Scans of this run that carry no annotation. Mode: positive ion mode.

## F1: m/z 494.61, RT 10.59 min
m/z: 158.96 188.88 226.95 231.12 242.28 269.24 270.31 329.06 362.92 379.34 395.91 425.15 427.16 437.46 453.32 453.78 454.78 492.37 492.55 494.42 494.47 494.57
I(rel): 1 1 5 1 1 1 2 1 2 1 1 1 1 1 1 1 1 1 2 1 1 100

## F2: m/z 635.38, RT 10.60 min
m/z: 73.50 158.96 226.95 245.10 255.85 362.93 364.94 430.91 461.24 498.90 506.29 519.27 533.27 535.28 559.19 561.29 562.29 563.30 564.30 632.46 633.43 635.32
I(rel): 6 26 27 6 6 20 6 17 7 7 7 9 7 8 6 36 16 12 6 8 11 100

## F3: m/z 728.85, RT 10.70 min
m/z: 102.64 140.96 226.95 314.14 314.27 320.86 321.86 348.19 392.84 421.41 430.91 441.35 456.84 524.83 592.80 614.29 681.06 685.43 686.43 686.52 687.45 728.46
I(rel): 11 11 39 10 10 23 11 10 9 11 15 9 13 18 14 12 11 100 66 12 28 9

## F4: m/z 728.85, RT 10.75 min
m/z: 120.56 184.89 219.07 226.95 252.88 258.12 258.89 284.83 320.87 324.84 430.91 453.24 467.53 488.77 524.83 592.81 685.44 686.44 687.45 691.95 717.77 728.79
I(rel): 10 8 12 18 9 9 9 9 12 8 10 11 10 8 14 14 100 47 13 9 9 10

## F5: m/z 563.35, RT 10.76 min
m/z: 93.05 158.96 226.95 294.94 362.93 430.91 433.23 434.25 435.26 447.22 448.24 461.24 462.23 519.25 534.26 535.30 536.37 537.27 560.52 561.52 563.30 563.45
I(rel): 4 7 11 5 12 11 4 10 7 10 6 9 7 5 8 17 4 6 5 4 100 6

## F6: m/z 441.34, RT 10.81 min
m/z: 85.90 158.96 160.52 184.89 192.33 238.90 242.28 304.97 306.89 316.17 321.87 325.47 371.14 371.18 406.23 406.70 438.50 438.75 439.28 439.50 441.18 441.30
I(rel): 5 5 4 5 6 5 4 5 5 4 4 5 5 5 6 5 11 5 10 13 6 100

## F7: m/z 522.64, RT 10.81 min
m/z: 184.89 198.58 240.26 252.88 262.66 268.30 270.29 270.32 270.35 275.96 284.30 320.86 362.92 385.90 388.85 401.87 456.84 492.42 519.80 520.57 522.60 522.96
I(rel): 6 8 7 11 8 8 8 8 10 7 7 6 6 6 17 7 7 8 7 18 100 7

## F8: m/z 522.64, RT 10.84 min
m/z: 158.97 184.89 203.45 216.92 226.95 251.15 252.87 257.32 268.29 271.28 284.83 318.86 386.99 388.84 388.94 395.37 430.92 451.37 456.86 490.31 520.57 522.59
I(rel): 6 15 6 8 6 6 10 6 7 6 7 7 6 8 7 6 7 8 8 6 15 100

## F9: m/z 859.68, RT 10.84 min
m/z: 116.09 158.96 164.36 226.95 227.95 313.05 320.83 359.90 425.51 441.20 441.29 442.31 443.30 456.82 459.30 557.02 660.78 672.00 725.35 737.73 783.79 787.60
I(rel): 9 17 8 44 8 9 8 9 11 10 100 13 20 8 9 9 8 10 8 8 9 8

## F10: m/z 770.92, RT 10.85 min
m/z: 122.94 158.96 178.91 190.08 226.95 228.96 264.93 276.51 295.94 349.35 362.23 362.92 421.47 430.91 431.91 498.90 566.89 634.88 635.87 702.82 702.86 754.28
I(rel): 8 24 9 10 100 9 8 8 8 8 8 27 11 40 8 32 37 9 11 12 8 8

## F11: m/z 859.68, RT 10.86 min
m/z: 115.29 135.72 158.96 226.95 252.87 315.15 320.86 353.96 358.87 362.93 375.18 388.86 404.40 438.50 438.54 439.28 441.29 442.30 445.84 456.75 642.78 653.09
I(rel): 8 6 12 38 8 12 9 7 6 7 6 5 7 9 6 11 100 28 5 5 6 5

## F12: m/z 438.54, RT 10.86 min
m/z: 117.04 143.69 154.22 160.31 167.04 184.89 185.88 186.22 218.56 224.93 302.21 315.15 316.17 372.17 397.24 406.21 436.35 438.28 438.50
I(rel): 18 12 14 13 12 11 12 16 12 13 14 27 11 17 14 12 12 15 100

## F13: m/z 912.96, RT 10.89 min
m/z: 158.98 216.94 226.98 228.99 293.17 362.97 392.87 436.88 441.34 457.35 469.04 494.62 495.63 496.64 497.63 524.88 559.64 685.51 751.59 782.90 814.88 895.84
I(rel): 11 6 12 7 7 8 7 6 8 8 7 100 48 10 7 7 6 7 7 9 8 6

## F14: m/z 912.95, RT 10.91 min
m/z: 136.35 226.98 242.95 250.20 355.01 362.96 379.97 401.31 436.36 441.35 446.94 473.73 493.60 494.01 494.62 495.63 496.63 497.66 633.28 646.94 909.77 910.75
I(rel): 7 18 8 6 8 8 7 8 7 13 7 8 10 7 100 27 18 7 7 7 8 9

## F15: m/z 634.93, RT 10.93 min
m/z: 90.98 125.62 135.12 158.96 215.23 226.91 226.95 227.95 252.88 276.92 280.01 294.94 311.23 362.92 363.92 430.39 430.91 485.32 498.89 532.33 566.88 633.42
I(rel): 14 13 10 49 9 10 100 11 10 9 10 14 11 51 9 10 45 10 23 10 13 21

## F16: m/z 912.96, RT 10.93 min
m/z: 158.98 168.14 226.95 294.94 310.59 362.93 378.91 395.38 420.89 430.68 435.24 494.42 494.56 495.57 496.58 498.15 566.89 610.42 709.73 737.18 896.78 910.61
I(rel): 6 6 13 5 5 10 5 5 6 5 5 6 100 41 5 5 5 5 5 5 5 5

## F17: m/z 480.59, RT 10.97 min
m/z: 72.62 141.97 158.96 188.11 191.66 242.28 252.88 257.31 314.82 341.78 347.18 369.71 372.98 397.46 405.94 437.02 441.30 442.30 447.08 462.00 478.50 480.55
I(rel): 4 4 4 4 4 3 4 5 5 4 4 4 4 4 4 4 61 14 4 5 4 100

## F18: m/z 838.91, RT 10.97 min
m/z: 144.87 158.96 226.95 239.24 288.21 294.94 306.89 359.10 362.92 366.90 369.80 430.92 431.90 432.83 566.88 567.92 634.88 702.86 755.06 770.86 838.58 838.83
I(rel): 8 11 100 8 9 15 13 9 21 9 8 39 10 8 37 12 16 22 9 17 9 14

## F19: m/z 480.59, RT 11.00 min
m/z: 98.41 143.99 177.84 216.78 228.27 229.23 243.29 244.95 303.90 308.82 321.25 330.30 368.80 414.97 425.12 441.14 441.30 442.30 444.25 477.39 480.55 480.63
I(rel): 6 5 5 4 4 5 4 4 4 4 5 5 5 4 5 7 100 37 4 4 69 6

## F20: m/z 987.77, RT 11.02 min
m/z: 92.16 95.31 362.93 364.94 367.40 378.92 380.83 438.51 440.95 441.29 442.30 443.30 443.37 446.34 457.25 466.53 468.54 569.38 570.38 571.39 903.69 987.68
I(rel): 8 7 14 8 7 7 7 7 8 100 35 9 8 7 9 9 7 36 26 12 7 7

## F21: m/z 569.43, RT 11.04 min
m/z: 71.35 158.96 184.90 226.95 232.89 270.92 284.29 294.93 362.92 363.94 430.91 431.94 441.30 486.86 497.35 528.96 550.65 566.61 567.30 567.48 569.38 569.66
I(rel): 4 17 5 49 5 5 4 15 31 4 19 7 4 5 4 4 4 7 4 4 100 4

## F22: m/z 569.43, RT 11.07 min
m/z: 79.89 90.98 158.96 226.95 267.21 268.95 294.94 305.14 315.47 362.93 363.92 430.91 441.31 457.26 502.36 524.89 535.95 560.67 565.84 569.38 569.48 569.74
I(rel): 3 3 11 23 3 3 3 3 3 14 4 15 4 5 3 3 3 3 3 100 4 4

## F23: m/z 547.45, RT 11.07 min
m/z: 105.43 107.40 117.91 147.59 158.96 193.01 193.09 194.01 201.38 214.68 226.95 305.14 306.14 323.15 324.16 329.20 343.72 499.35 544.38 544.54 545.36 547.36
I(rel): 6 6 7 6 6 20 6 15 8 10 12 100 10 21 12 6 6 6 6 9 21 6

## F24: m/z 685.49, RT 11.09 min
m/z: 169.02 217.12 226.95 243.95 263.13 264.13 272.08 298.29 321.16 334.85 336.91 362.93 434.90 438.20 457.26 503.23 540.91 546.30 569.38 613.22 685.32 685.43
I(rel): 6 6 24 6 7 6 7 7 7 6 7 17 6 8 6 7 6 6 6 6 6 100

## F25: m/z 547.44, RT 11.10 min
m/z: 108.60 113.13 119.37 162.94 191.99 193.01 194.01 211.02 270.99 282.31 287.45 294.94 302.14 305.14 306.14 308.16 308.89 323.15 344.77 481.23 545.37 547.35
I(rel): 6 6 6 6 7 67 13 6 7 6 5 6 6 100 22 6 8 34 6 6 10 6

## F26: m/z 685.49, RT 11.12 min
m/z: 137.11 158.96 184.88 226.94 290.77 314.09 323.23 324.99 326.52 330.96 401.99 430.91 524.83 556.80 570.38 608.87 662.98 683.36 683.49 685.19 685.43 685.87
I(rel): 8 10 7 12 7 6 6 5 6 7 5 5 5 5 7 5 5 5 8 5 100 5

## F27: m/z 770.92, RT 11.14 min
m/z: 117.23 158.96 164.91 225.11 226.82 226.95 292.95 349.25 362.92 394.44 430.91 431.91 441.30 457.34 471.68 498.90 566.89 569.38 634.86 656.66 702.87 736.47
I(rel): 8 25 9 8 10 100 9 8 46 10 22 18 13 8 9 30 41 17 13 9 11 8

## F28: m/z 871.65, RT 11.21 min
m/z: 75.65 158.96 226.95 301.82 321.85 362.92 430.91 441.29 456.39 457.26 498.90 499.90 533.25 534.26 535.25 552.50 592.26 593.27 594.28 595.28 871.42 871.57
I(rel): 6 15 54 7 7 12 10 24 7 14 16 9 42 20 9 7 27 100 52 10 8 98

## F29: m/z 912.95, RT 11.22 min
m/z: 122.39 226.95 241.67 302.98 327.25 332.93 339.23 362.92 389.19 391.76 430.91 433.00 441.30 454.86 494.56 495.57 496.56 609.07 705.58 742.76 867.23 912.59
I(rel): 7 21 7 8 7 7 9 7 7 9 8 7 14 7 100 36 12 7 7 8 8 8

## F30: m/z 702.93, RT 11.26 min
m/z: 148.26 158.96 159.23 199.09 226.95 227.95 228.95 294.94 350.27 362.93 430.91 431.92 432.91 441.30 450.43 498.90 498.98 499.89 566.89 569.38 571.38 669.46
I(rel): 6 20 5 6 66 12 6 7 5 23 100 10 6 7 5 22 6 5 17 16 7 12

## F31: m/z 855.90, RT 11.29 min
m/z: 76.49 158.96 226.95 242.92 307.24 315.16 362.93 363.93 405.39 413.12 430.91 432.91 438.50 439.50 441.11 441.18 441.29 442.30 530.35 583.89 650.87 853.56
I(rel): 7 8 29 6 6 8 8 7 7 6 12 6 18 17 6 6 100 13 7 7 6 7

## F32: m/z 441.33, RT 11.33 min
m/z: 51.52 199.76 209.10 226.95 232.36 239.93 243.30 315.19 316.16 329.70 372.97 383.34 389.17 430.53 437.41 437.96 438.18 438.50 439.28 439.51 441.23 441.30
I(rel): 1 2 1 2 2 1 2 1 1 1 1 2 1 1 1 1 1 24 2 20 1 100

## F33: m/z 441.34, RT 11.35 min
m/z: 107.82 130.30 159.11 171.00 172.26 186.22 231.82 306.89 311.20 315.16 335.28 359.99 379.16 428.57 438.23 438.50 439.29 439.50 439.59 441.19 441.24 441.30
I(rel): 2 2 2 2 2 2 2 2 2 3 2 2 2 2 2 28 6 20 2 2 3 100

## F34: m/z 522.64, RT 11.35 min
m/z: 144.97 182.96 184.88 184.97 218.93 220.71 252.88 270.28 270.31 271.90 294.24 318.88 320.18 320.86 388.85 434.16 462.73 464.52 489.29 505.51 520.58 522.59
I(rel): 6 5 11 6 5 6 5 10 7 6 5 5 7 7 5 5 6 8 6 6 17 100

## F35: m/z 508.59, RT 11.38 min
m/z: 184.90 209.99 213.04 226.95 255.29 256.26 268.30 270.31 284.29 285.30 312.32 424.26 441.30 489.80 492.54 493.41 503.73 505.51 508.42 508.55 508.58 508.73
I(rel): 7 7 7 13 7 11 6 7 11 6 7 6 18 8 6 8 6 6 6 100 83 7

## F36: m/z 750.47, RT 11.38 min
m/z: 158.97 174.94 226.95 272.83 294.94 305.87 319.15 331.14 335.20 430.91 653.32 685.43 709.38 710.38 711.38 712.39 714.37 727.39 746.84 746.93 747.86 750.51
I(rel): 8 7 19 8 7 7 8 7 8 10 7 12 100 50 54 20 9 7 22 7 10 8

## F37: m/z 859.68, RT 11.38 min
m/z: 201.49 226.95 227.97 252.89 320.87 354.10 362.93 373.07 388.85 438.50 439.52 440.49 441.30 442.30 465.23 542.87 562.72 621.88 634.92 648.22 783.81 847.85
I(rel): 8 28 8 8 8 9 13 9 9 13 8 8 100 30 8 8 8 8 8 8 11 8

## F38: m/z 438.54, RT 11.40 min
m/z: 86.30 158.96 184.89 208.11 217.61 226.94 242.29 315.15 327.22 350.73 352.94 354.52 368.99 371.16 396.64 421.04 435.28 436.17 436.74 436.98 438.17 438.50
I(rel): 3 3 4 5 3 3 3 5 3 3 3 3 4 6 3 3 3 3 4 4 3 100

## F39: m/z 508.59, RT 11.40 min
m/z: 109.10 116.12 162.01 202.92 204.54 240.63 254.28 256.26 270.32 271.30 284.30 285.29 371.16 374.88 438.26 440.29 441.29 442.29 482.50 508.42 508.55 508.58
I(rel): 6 7 7 8 6 7 7 8 7 8 9 8 7 7 7 7 16 18 7 7 100 75

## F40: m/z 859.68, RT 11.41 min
m/z: 127.13 158.96 226.95 227.94 294.95 361.68 362.92 430.91 438.50 439.50 441.30 442.30 488.24 524.84 544.73 549.02 628.93 728.78 729.82 816.92 857.61 859.60
I(rel): 7 15 19 7 8 12 14 16 26 8 100 39 8 8 8 10 9 9 8 8 8 8

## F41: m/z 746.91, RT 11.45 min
m/z: 106.95 158.96 195.09 200.95 226.95 263.13 276.20 328.23 375.30 447.91 493.24 571.24 597.69 608.91 693.35 709.38 710.14 710.38 711.37 743.53 744.83 746.84
I(rel): 4 4 4 5 6 4 4 4 4 8 4 4 4 4 6 100 5 29 20 4 6 11

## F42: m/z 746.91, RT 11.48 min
m/z: 45.59 201.00 227.01 228.01 250.95 262.21 310.94 320.94 326.35 363.02 431.02 510.27 631.58 653.51 670.17 709.48 709.56 710.56 711.55 743.78 745.01 747.04
I(rel): 2 3 7 2 3 3 2 4 2 3 4 2 4 6 2 2 100 32 24 3 3 4

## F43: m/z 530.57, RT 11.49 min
m/z: 91.00 119.11 150.58 159.00 184.94 227.01 246.86 283.89 295.01 316.87 334.89 357.29 363.01 364.02 497.43 528.58 528.65 528.70 530.26 530.37 530.52 530.66
I(rel): 5 5 5 5 5 50 4 4 6 8 5 4 8 6 6 4 6 4 5 4 4 100

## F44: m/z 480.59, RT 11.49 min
m/z: 206.65 228.33 232.57 242.34 244.01 259.35 280.04 302.87 327.22 334.92 343.23 414.20 434.99 441.40 442.42 443.40 445.12 478.46 480.22 480.67
I(rel): 5 5 6 5 7 5 6 6 5 5 6 5 5 32 10 5 5 5 5 100

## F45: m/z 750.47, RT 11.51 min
m/z: 158.96 226.95 320.88 362.93 430.92 441.29 498.90 693.35 694.35 695.34 709.38 709.56 710.30 710.38 711.38 712.38 713.39 746.85 747.86 748.54 750.40 750.51
I(rel): 4 10 3 3 2 2 2 5 2 2 100 2 2 49 59 19 8 5 2 2 4 3

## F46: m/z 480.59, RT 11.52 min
m/z: 216.93 223.11 226.95 252.51 280.09 284.32 333.79 366.92 374.81 399.45 435.36 435.40 436.35 439.27 441.29 442.30 443.36 444.29 467.63 478.27 478.49 480.55
I(rel): 6 7 7 7 7 6 7 6 7 6 7 7 6 6 57 21 6 7 6 7 6 100

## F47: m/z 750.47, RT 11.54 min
m/z: 159.00 180.13 227.01 441.40 442.41 514.69 521.37 653.48 659.87 693.52 695.51 696.51 709.56 710.23 710.56 711.56 712.56 713.55 747.04 748.03 750.59 750.68
I(rel): 2 2 4 2 2 2 2 2 2 7 2 2 100 2 54 52 15 4 2 2 3 3

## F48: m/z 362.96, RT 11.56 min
m/z: 67.46 86.65 90.67 91.00 95.11 109.51 112.11 119.08 138.56 151.14 159.00 226.05 227.01 228.01 229.02 229.66 263.19 295.01 360.32 361.23 361.34 362.78
I(rel): 7 7 7 13 7 6 6 7 7 9 81 8 100 7 6 7 6 5 17 10 16 7

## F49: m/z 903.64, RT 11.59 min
m/z: 66.94 158.96 226.95 227.95 242.14 294.95 362.92 430.91 441.29 467.42 498.90 504.21 521.25 533.24 566.90 634.87 702.86 734.82 770.84 771.84 901.58 903.55
I(rel): 7 19 100 13 7 10 24 18 9 7 9 7 7 7 15 15 18 8 11 11 9 16

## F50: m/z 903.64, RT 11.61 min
m/z: 86.96 146.11 158.96 226.95 294.94 354.92 359.12 362.93 418.14 430.92 441.29 498.89 500.91 566.88 634.88 651.45 661.62 702.87 770.85 838.85 901.55 903.57
I(rel): 10 10 18 100 16 11 11 29 10 37 18 20 12 18 24 11 10 19 21 22 17 13

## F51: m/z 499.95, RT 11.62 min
m/z: 48.10 63.64 67.57 90.97 100.17 113.17 138.46 158.96 184.89 226.95 227.95 228.96 252.50 294.94 362.92 430.92 476.51 493.31 496.57 497.41 497.82 498.31
I(rel): 7 6 6 7 6 8 6 17 7 100 6 13 8 20 25 11 6 6 14 8 7 7

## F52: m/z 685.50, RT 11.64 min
m/z: 90.98 158.97 174.95 182.08 226.95 242.93 263.13 264.12 283.30 352.95 362.94 401.27 406.28 465.22 476.91 504.98 580.44 617.53 663.55 682.42 685.44 685.53
I(rel): 6 8 7 8 18 8 7 7 8 6 6 8 6 7 6 7 7 8 7 7 100 8

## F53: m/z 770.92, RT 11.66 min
m/z: 156.99 158.96 191.45 226.25 226.95 229.08 339.20 362.92 401.22 417.01 430.91 437.78 462.82 473.06 474.08 498.90 519.87 566.89 605.17 634.87 702.87 767.52
I(rel): 5 21 5 7 100 6 6 21 7 8 31 6 6 15 5 19 6 19 5 17 7 6

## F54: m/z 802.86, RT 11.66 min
m/z: 110.93 119.08 146.13 158.97 174.94 226.95 226.98 228.95 294.94 362.92 430.91 441.29 498.90 531.83 532.87 566.89 634.87 735.64 770.86 771.58 802.60 802.68
I(rel): 8 9 9 13 9 100 8 9 8 24 20 10 28 8 8 29 14 8 10 8 11 8

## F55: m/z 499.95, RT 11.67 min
m/z: 48.46 55.56 149.25 151.30 158.96 184.89 195.08 223.79 226.95 252.88 253.87 294.93 352.17 362.93 371.15 430.91 431.92 466.31 496.57 496.81 497.42 497.57
I(rel): 6 6 7 6 22 8 5 5 100 8 6 17 5 12 5 8 5 5 17 5 5 8

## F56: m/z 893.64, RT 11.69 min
m/z: 47.42 159.01 227.00 293.27 320.94 337.01 363.01 382.50 431.03 437.29 473.89 489.94 539.37 540.38 543.36 615.41 782.93 803.94 823.86 891.87 893.79 893.91
I(rel): 9 17 39 10 9 9 19 10 15 11 10 9 100 36 9 18 9 10 10 9 28 10

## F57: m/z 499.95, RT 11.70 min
m/z: 66.95 91.00 147.39 159.00 162.06 184.93 186.92 211.35 227.01 228.01 263.19 272.28 295.01 324.29 363.02 364.01 365.03 480.54 496.95 497.43 497.47 497.71
I(rel): 6 6 6 20 7 6 6 6 100 6 6 7 9 6 15 8 7 7 7 7 8 7

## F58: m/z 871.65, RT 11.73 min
m/z: 158.96 226.95 294.93 362.92 430.91 498.91 533.25 534.26 535.25 561.25 566.88 592.26 593.27 594.28 595.28 596.29 634.88 702.86 802.78 813.81 868.88 871.57
I(rel): 4 23 4 6 9 8 25 16 3 3 8 32 87 31 6 8 5 4 4 3 3 100

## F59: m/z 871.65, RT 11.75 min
m/z: 158.71 158.96 226.95 362.92 430.91 460.22 498.89 533.25 534.25 535.25 561.25 566.88 592.26 593.27 594.27 595.28 617.44 634.88 868.57 868.76 869.81 871.57
I(rel): 4 12 18 4 8 5 6 34 20 4 4 11 39 63 33 5 4 3 4 3 4 100

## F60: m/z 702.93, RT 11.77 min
m/z: 48.52 158.96 187.08 226.95 228.96 294.93 345.16 348.08 362.92 428.05 430.91 431.90 433.92 496.72 498.90 566.88 569.37 669.48 698.49 698.99 699.49 699.99
I(rel): 9 37 9 75 9 16 10 9 47 7 100 11 10 8 30 17 8 7 10 27 18 12

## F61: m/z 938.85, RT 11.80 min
m/z: 158.96 226.95 277.19 283.31 294.94 362.92 364.93 430.91 442.83 469.33 498.90 522.60 561.25 566.89 634.87 634.95 661.32 702.86 736.37 770.85 907.83 935.42
I(rel): 16 100 9 12 14 31 10 19 10 10 15 21 9 10 15 10 10 17 10 18 10 10

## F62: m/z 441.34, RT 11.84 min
m/z: 117.98 159.00 186.26 260.19 280.78 286.52 308.03 326.81 329.51 334.01 369.78 374.64 392.08 401.09 438.32 438.38 438.62 439.62 441.22 441.30 441.41 441.47
I(rel): 3 3 4 3 3 4 4 3 3 3 4 3 4 4 4 3 33 25 3 4 100 3

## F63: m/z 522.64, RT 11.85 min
m/z: 219.98 227.01 250.95 269.37 270.38 271.39 288.37 320.94 330.97 363.02 388.95 423.67 441.41 483.47 493.66 518.36 520.72 522.57 522.73
I(rel): 6 12 6 7 5 9 6 5 7 5 6 8 6 7 6 7 24 7 100

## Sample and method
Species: Cyanobacteria
Acquired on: maXis
Preparation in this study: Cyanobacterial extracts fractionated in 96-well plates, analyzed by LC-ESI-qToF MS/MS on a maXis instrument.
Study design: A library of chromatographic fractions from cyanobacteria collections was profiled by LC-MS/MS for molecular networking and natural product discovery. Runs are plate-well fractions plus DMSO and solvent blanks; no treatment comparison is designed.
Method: LC-ESI-qToF MS/MS, maXis
Dataset: Cyanobacteria
